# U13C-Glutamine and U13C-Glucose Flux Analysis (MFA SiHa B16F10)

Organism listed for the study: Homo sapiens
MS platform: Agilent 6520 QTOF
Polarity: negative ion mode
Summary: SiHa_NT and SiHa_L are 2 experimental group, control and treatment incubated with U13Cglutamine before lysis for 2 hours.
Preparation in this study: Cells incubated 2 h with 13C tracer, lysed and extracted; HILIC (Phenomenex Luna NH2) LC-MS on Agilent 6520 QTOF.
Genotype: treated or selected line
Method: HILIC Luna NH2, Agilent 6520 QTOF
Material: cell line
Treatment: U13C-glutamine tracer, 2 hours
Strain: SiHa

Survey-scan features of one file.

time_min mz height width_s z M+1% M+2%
27.64 260.920 1.4e3 16 - - -
27.64 880.022 1.3e3 29 - - -
27.64 546.100 1.2e3 22 - - -
27.64 519.326 1.1e3 40 - - -
27.64 286.049 1.0e3 21 - - -
27.64 462.280 9.8e2 20 - - -
27.66 361.190 1.6e3 75 - - -
27.67 276.880 1.4e3 19 - - -
27.67 601.233 1.1e3 6 - - -
27.69 603.067 2.5e3 30 - - -
27.69 439.881 1.1e3 9 - - -
27.69 596.786 1.0e3 11 - - -
27.71 468.168 1.7e3 16 - - -
27.72 176.931 1.1e3 12 - - -
27.76 293.177 1.0e3 10 - - -
27.77 461.289 2.2e3 54 - - -
27.77 177.037 1.9e3 8 - - -
27.77 445.132 1.7e3 8 - - -
27.77 261.128 1.7e3 124 - - -
27.77 265.006 1.5e3 54 - - -
27.77 647.075 1.4e3 20 - - -
27.77 272.885 9.8e2 30 - - -
27.79 958.516 1.8e3 12 - - -
27.79 311.114 1.7e3 28 - - -
27.79 318.151 1.6e3 62 - - -
27.79 427.139 1.4e3 17 1 42 -
27.79 247.049 1.1e3 11 - - -
27.79 430.250 1.1e3 60 - - -
27.81 409.234 1.7e3 17 - - -
27.81 958.520 1.5e3 29 2 130 -
27.81 569.098 1.5e3 17 - - -
27.81 604.069 1.2e3 29 - - -
27.82 287.911 1.0e3 7 - - -
27.84 259.923 2.0e3 72 - - -
27.84 587.111 9.9e2 9 - - -
27.86 210.928 2.8e3 18 - - -
27.87 413.877 2.0e3 10 - - -
27.87 537.809 1.2e3 74 - - -
27.87 699.392 1.0e3 31 - - -
27.87 317.895 9.8e2 22 - - -
27.89 377.190 1.1e3 45 - - -
27.89 314.983 1.0e3 12 - - -
27.91 600.237 2.3e3 20 - - -
27.91 235.181 2.2e3 90 - - -
27.91 272.887 1.1e3 9 - - -
27.92 275.108 2.5e3 83 - - -
27.92 272.099 1.0e3 11 - - -
27.94 194.927 2.7e3 8 - - -
27.94 210.924 2.6e3 31 - - -
27.94 409.240 2.4e3 6 - - -
27.94 959.522 1.4e3 18 - - -
27.97 254.907 1.3e3 46 - - -
27.97 120.038 1.1e3 8 - - -
27.97 209.070 1.0e3 46 - - -
27.99 478.835 9.9e2 8 - - -
28.02 458.831 2.6e3 155 - - -
28.02 595.783 1.4e3 66 - - -
28.02 228.204 1.0e3 14 - - -
28.02 501.840 1.0e3 103 - - -
28.04 132.937 1.2e3 35 - - -
28.06 413.873 2.2e3 10 - - -
28.06 439.876 1.8e3 36 - - -
28.06 205.160 1.7e3 20 - - -
28.06 448.988 1.2e3 46 - - -
28.07 304.168 1.6e3 9 - - -
28.07 270.938 1.6e3 74 - - -
28.07 433.138 1.1e3 20 - - -
28.07 272.884 1.0e3 36 - - -
28.09 433.290 1.4e3 18 - - -
28.09 553.819 1.4e3 81 - - -
28.09 959.526 1.2e3 25 - - -
28.09 209.936 9.8e2 47 - - -
28.11 594.777 2.6e3 125 - - -
28.11 288.910 2.5e3 208 - - -
28.11 297.154 1.1e3 20 - - -
28.11 202.055 1.0e3 54 - - -
28.12 193.056 2.1e3 34 - - -
28.12 399.864 2.1e3 108 - - -
28.12 481.176 1.7e3 25 - - -
28.12 442.871 1.5e3 75 - - -
28.12 580.816 1.1e3 44 - - -
28.12 171.137 1.1e3 15 - - -
28.14 277.122 1.4e3 71 - - -
28.16 416.874 2.4e3 108 - - -
28.16 364.890 1.6e3 79 - - -
28.16 393.287 1.3e3 10 - - -
28.16 577.824 1.3e3 11 - - -
28.16 319.888 1.0e3 90 - - -
28.17 475.300 1.4e3 23 - - -
28.19 247.045 1.6e3 41 - - -
28.19 515.153 1.4e3 25 - - -
28.19 539.146 1.2e3 71 - - -
28.19 273.010 1.2e3 32 - - -
28.19 235.111 1.1e3 68 - - -
28.19 596.795 1.0e3 23 - - -
28.21 195.034 2.8e3 169 - - -
28.21 390.964 1.5e3 77 - - -
28.21 449.284 1.2e3 44 - - -
28.21 960.024 1.1e3 25 - - -
28.22 259.921 1.9e3 73 - - -
28.22 265.004 1.8e3 52 - - -
28.22 475.293 1.2e3 17 - - -
28.24 334.143 1.2e3 15 - - -
28.24 637.216 1.1e3 12 - - -
28.26 436.970 3.0e3 265 1 31 -
28.26 500.840 2.7e3 194 - - -
28.26 477.840 2.0e3 113 - - -
28.27 317.893 9.8e2 11 - - -
28.31 552.818 3.1e3 144 - - -
28.31 257.926 2.4e3 209 - - -
28.31 517.851 2.0e3 113 - - -
28.31 420.237 1.0e3 24 - - -
28.32 413.825 2.3e3 14 - - -
28.32 413.874 2.2e3 14 - - -
28.32 325.031 1.1e3 14 - - -
28.34 410.249 1.9e3 21 - - -
28.34 249.030 1.3e3 13 - - -
28.34 286.101 1.2e3 33 - - -
28.34 357.998 1.1e3 55 - - -
28.34 306.146 1.0e3 7 - - -
28.34 120.033 9.8e2 26 - - -
28.36 578.816 3.0e3 177 1 59 -
28.36 264.008 2.7e3 132 - - -
28.36 585.341 2.0e3 22 1 42 -
28.36 291.101 1.3e3 7 - - -
28.36 554.817 1.1e3 102 - - -
28.37 380.907 1.6e3 96 - - -
28.37 469.234 1.6e3 7 - - -
28.37 233.045 1.5e3 21 - - -
28.37 411.244 1.2e3 12 - - -
28.37 425.367 1.0e3 11 - - -
28.39 519.849 1.7e3 146 - - -
28.39 272.103 1.1e3 22 - - -
28.39 380.973 1.0e3 24 - - -
28.42 259.924 1.6e3 16 - - -
28.42 192.904 1.5e3 89 - - -
28.44 577.820 1.6e3 128 - - -
28.44 433.281 1.0e3 10 - - -
28.44 435.971 1.0e3 14 - - -
28.46 192.902 1.2e3 11 - - -
28.46 638.783 1.2e3 103 - - -
28.47 233.048 1.6e3 9 - - -
28.47 356.000 1.0e3 38 - - -
28.49 177.040 2.7e3 134 - - -
28.49 318.149 1.7e3 167 - - -
28.51 514.947 1.6e3 90 - - -
28.52 364.890 1.3e3 100 - - -
28.52 330.908 1.0e3 54 - - -
28.54 638.216 1.1e3 11 - - -
28.56 333.269 2.8e3 40 - - -
28.56 596.809 9.9e2 19 - - -
28.57 233.046 1.6e3 14 - - -
28.57 272.101 1.3e3 30 - - -
28.57 499.844 1.2e3 58 - - -
28.59 367.244 3.0e3 42 - - -
28.59 194.905 2.3e3 10 - - -
28.59 494.955 1.6e3 9 - - -
28.59 407.262 1.5e3 81 - - -
28.59 295.894 1.2e3 7 - - -
28.59 272.880 1.2e3 19 - - -
28.61 444.972 1.3e3 8 - - -
28.61 478.839 1.1e3 74 - - -
28.61 293.178 1.1e3 15 - - -
28.61 547.194 1.0e3 35 - - -
28.62 439.877 2.0e3 221 - - -
28.62 553.195 1.7e3 33 - - -
28.62 489.295 1.0e3 39 - - -
28.64 413.825 1.7e3 9 - - -
28.64 334.146 1.4e3 18 - - -
28.64 369.240 1.3e3 23 - - -
28.64 277.123 1.1e3 21 - - -
28.66 260.920 1.5e3 133 - - -
28.66 475.297 1.1e3 25 - - -
28.67 208.072 2.6e3 142 - - -
28.67 367.357 1.3e3 22 - - -
28.67 325.027 1.3e3 39 - - -
28.67 313.255 1.1e3 38 - - -
28.67 573.187 1.1e3 32 - - -
28.67 254.905 1.0e3 6 - - -
28.67 287.912 9.9e2 83 - - -
28.69 410.246 2.3e3 45 - - -
28.69 455.835 2.2e3 139 - - -
28.69 339.897 1.8e3 71 - - -
28.71 602.235 1.5e3 39 - - -
28.71 368.246 1.0e3 31 - - -
28.72 354.856 2.1e3 41 - - -
28.72 313.251 1.1e3 12 - - -
28.76 659.200 2.9e3 74 - - -
28.76 636.211 2.6e3 36 - - -
28.76 247.046 2.0e3 40 - - -
28.76 345.015 1.6e3 45 - - -
28.76 357.994 1.2e3 7 - - -
28.76 176.929 1.1e3 9 - - -
28.77 291.100 1.5e3 23 - - -
28.77 656.792 1.3e3 85 - - -
28.77 763.174 1.1e3 38 - - -
28.79 637.207 2.7e3 35 1 63 27
28.79 793.317 1.1e3 11 - - -
28.79 290.061 1.0e3 40 - - -
28.81 465.155 1.6e3 5 - - -
28.82 473.290 1.0e3 12 - - -
28.84 432.264 1.7e3 14 - - -
28.84 334.144 1.5e3 7 - - -
28.84 317.893 1.0e3 86 - - -
28.84 175.164 9.9e2 27 - - -
28.86 361.189 1.8e3 61 - - -
28.86 442.870 1.2e3 26 - - -
28.86 379.909 1.1e3 82 - - -
28.86 277.119 1.0e3 5 - - -
28.87 660.201 1.6e3 75 - - -
28.87 293.174 1.2e3 42 - - -
28.87 171.138 1.1e3 79 - - -
28.91 745.557 1.8e3 85 - - -
28.91 490.799 1.5e3 10 - - -
28.91 380.973 1.4e3 36 - - -
28.91 196.994 1.3e3 8 - - -
28.92 431.832 1.2e3 9 - - -
28.96 580.814 1.1e3 62 - - -
28.97 270.936 1.2e3 19 - - -
28.99 444.968 1.3e3 44 - - -
28.99 293.178 1.2e3 30 - - -
28.99 355.999 1.1e3 21 - - -
28.99 661.200 1.0e3 62 - - -
29.01 354.859 1.5e3 8 - - -
29.01 345.015 1.2e3 17 - - -
29.01 379.910 1.0e3 23 - - -
29.02 441.873 1.5e3 165 - - -
29.02 265.006 1.4e3 13 - - -
29.02 334.144 1.3e3 14 - - -
29.02 120.038 1.2e3 19 - - -
29.02 442.866 1.0e3 11 - - -
29.04 194.937 3.0e3 12 - - -
29.06 196.994 1.3e3 42 - - -
29.06 432.836 9.9e2 10 - - -
29.09 247.043 2.0e3 13 - - -
29.09 406.159 2.0e3 35 - - -
29.09 249.032 1.5e3 9 - - -
29.09 673.249 1.1e3 10 - - -
29.09 272.105 1.0e3 25 - - -
29.12 499.848 1.2e3 34 - - -
29.12 325.034 1.2e3 5 - - -
29.12 261.128 1.1e3 55 - - -
29.14 520.848 1.3e3 126 - - -
29.14 873.670 1.1e3 24 1 45 -
29.14 431.837 1.1e3 36 - - -
29.14 433.977 1.0e3 51 - - -
29.16 465.150 1.6e3 18 - - -
29.16 297.029 1.0e3 36 - - -
29.16 475.296 1.0e3 28 - - -
29.17 270.941 1.5e3 9 - - -
29.17 356.002 1.2e3 6 - - -
29.17 277.121 1.0e3 31 - - -
29.19 372.865 1.5e3 20 - - -
29.19 202.054 1.1e3 18 - - -
29.19 263.105 1.0e3 14 - - -
29.21 413.875 1.8e3 14 - - -
29.21 442.872 1.2e3 48 - - -
29.21 192.907 1.1e3 5 - - -
29.22 247.046 2.0e3 17 - - -
29.22 357.998 1.1e3 30 - - -
29.31 885.545 1.1e3 30 1 59 -
29.32 168.964 1.3e3 90 - - -
29.32 275.881 1.1e3 36 - - -
29.34 120.035 1.4e3 19 - - -
29.34 673.254 1.1e3 46 - - -
29.36 249.029 1.5e3 6 - - -
29.36 871.683 1.3e3 12 - - -
29.36 254.907 1.2e3 111 - - -
29.37 194.905 2.7e3 7 - - -
29.37 356.000 1.2e3 18 - - -
29.37 270.938 1.0e3 15 - - -
29.39 199.170 1.1e3 89 - - -
29.41 192.904 1.3e3 27 - - -
29.41 345.017 1.2e3 8 - - -
29.41 1041.040 1.1e3 165 - - -
29.41 150.939 9.9e2 8 - - -
29.42 334.145 1.4e3 97 - - -
29.44 465.149 1.5e3 13 - - -
29.46 434.971 2.9e3 256 - - -
29.46 330.991 1.5e3 18 - - -
29.46 272.882 9.8e2 24 - - -
29.47 291.095 1.1e3 11 - - -
29.51 146.029 2.3e3 386 - - -
29.51 416.873 1.5e3 78 - - -
29.51 435.972 1.0e3 107 - - -
29.51 150.936 9.9e2 60 - - -
29.52 177.041 2.7e3 152 - - -
29.52 266.150 1.5e3 24 - - -
29.52 514.946 1.1e3 37 - - -
29.54 330.291 2.2e3 56 - - -
29.54 499.844 1.0e3 72 - - -
29.54 512.949 1.0e3 67 - - -
29.54 380.972 1.0e3 68 - - -
29.56 194.924 2.6e3 8 - - -
29.56 259.921 1.6e3 41 - - -
29.56 155.060 1.2e3 20 - - -
29.56 656.791 1.0e3 58 1 53 45
29.57 265.005 1.8e3 110 - - -
29.57 361.192 1.2e3 7 - - -
29.57 355.997 1.0e3 21 - - -
29.57 277.119 1.0e3 5 - - -
29.57 416.266 9.9e2 46 - - -
29.59 345.013 1.4e3 15 - - -
29.61 415.871 1.6e3 9 - - -
29.61 196.997 1.0e3 11 - - -
29.62 263.103 1.2e3 18 - - -
29.62 367.247 1.1e3 15 - - -
29.64 413.860 1.8e3 17 - - -
29.64 212.076 1.1e3 15 - - -
29.64 501.837 1.0e3 27 - - -
29.66 214.914 1.9e3 134 - - -
29.66 357.996 1.4e3 173 - - -
29.66 444.970 1.2e3 12 - - -
29.66 416.270 1.0e3 22 - - -
29.67 260.917 1.1e3 9 - - -
29.69 272.100 1.1e3 9 - - -
29.71 406.160 1.8e3 37 - - -
29.72 297.151 1.2e3 22 - - -
29.72 266.151 1.2e3 48 - - -
29.72 120.037 1.2e3 48 - - -
29.72 390.965 1.1e3 20 - - -
29.74 392.291 2.8e3 233 - - -
29.74 209.932 9.8e2 11 - - -
29.76 295.155 1.0e3 17 - - -
29.77 361.187 1.1e3 58 - - -
29.77 407.262 1.0e3 15 - - -
29.79 494.949 1.5e3 208 - - -
29.81 325.032 1.5e3 22 - - -
29.82 870.622 1.6e3 74 - - -
29.84 194.935 2.6e3 17 - - -
29.84 272.105 1.1e3 28 - - -
29.86 380.905 1.6e3 76 - - -
29.86 233.047 1.5e3 16 - - -
29.87 270.882 1.9e3 89 - - -
29.89 339.897 1.4e3 68 - - -
29.89 261.124 1.1e3 18 - - -
29.91 247.044 2.9e3 59 - - -
29.91 249.028 1.5e3 10 - - -
29.91 228.205 1.1e3 84 - - -
29.91 176.931 9.9e2 13 - - -
29.92 311.903 1.8e3 130 - - -
29.92 196.906 1.4e3 17 - - -
29.92 580.813 1.0e3 68 - - -
29.94 291.101 1.3e3 22 - - -
29.94 318.152 1.2e3 11 - - -
29.96 202.055 1.0e3 18 - - -
29.97 399.864 1.4e3 80 - - -
29.97 263.103 1.0e3 9 - - -
30.01 517.852 1.6e3 139 - - -
30.01 795.311 1.5e3 60 - - -
30.01 356.000 1.3e3 78 - - -
30.02 330.993 1.9e3 60 - - -
30.02 871.679 1.6e3 131 - - -
30.02 196.995 1.2e3 69 - - -
30.02 413.825 1.2e3 11 - - -
30.02 444.967 1.1e3 142 - - -
30.04 312.904 2.1e3 53 - - -
30.04 155.060 1.2e3 89 - - -
30.04 175.163 1.0e3 56 - - -
30.06 794.311 2.2e3 60 - - -
30.06 519.846 1.4e3 7 - - -
30.06 345.010 1.4e3 9 - - -
30.07 277.118 1.1e3 12 - - -
30.09 275.107 2.6e3 133 - - -
30.09 194.927 2.5e3 19 - - -
30.09 272.101 1.1e3 17 - - -
30.11 599.227 1.4e3 8 - - -
30.11 413.859 1.4e3 15 - - -
30.11 270.940 1.0e3 8 - - -
30.14 873.672 1.6e3 119 1 57 -
30.16 829.287 1.2e3 40 - - -
30.17 234.925 2.6e3 22 - - -
30.17 477.840 1.4e3 51 - - -
30.19 519.849 1.4e3 85 - - -
30.21 844.605 1.6e3 90 - - -
30.21 345.015 1.2e3 30 - - -
30.21 538.947 1.1e3 123 - - -
30.21 442.867 1.0e3 30 - - -
30.21 447.269 9.8e2 9 - - -
30.22 263.102 1.3e3 57 - - -
30.22 260.917 1.0e3 17 - - -
30.24 465.153 1.6e3 11 - - -
30.26 270.937 1.0e3 17 - - -
30.29 270.881 1.7e3 68 - - -
30.32 196.906 1.6e3 16 - - -
30.36 233.043 1.7e3 11 - - -
30.39 195.033 1.6e3 14 - - -
30.42 261.128 1.3e3 22 - - -
30.42 413.858 1.3e3 19 - - -
30.42 176.930 1.1e3 15 - - -
30.44 194.904 2.6e3 4 - - -
30.44 290.062 1.2e3 49 - - -
30.44 277.120 1.0e3 141 - - -
30.46 249.028 1.7e3 14 - - -
30.47 192.902 1.4e3 25 - - -
30.49 465.155 1.5e3 11 - - -
30.49 291.098 1.2e3 16 - - -
30.49 297.029 1.2e3 100 - - -
30.49 334.147 1.0e3 10 - - -
30.51 272.100 1.3e3 14 - - -
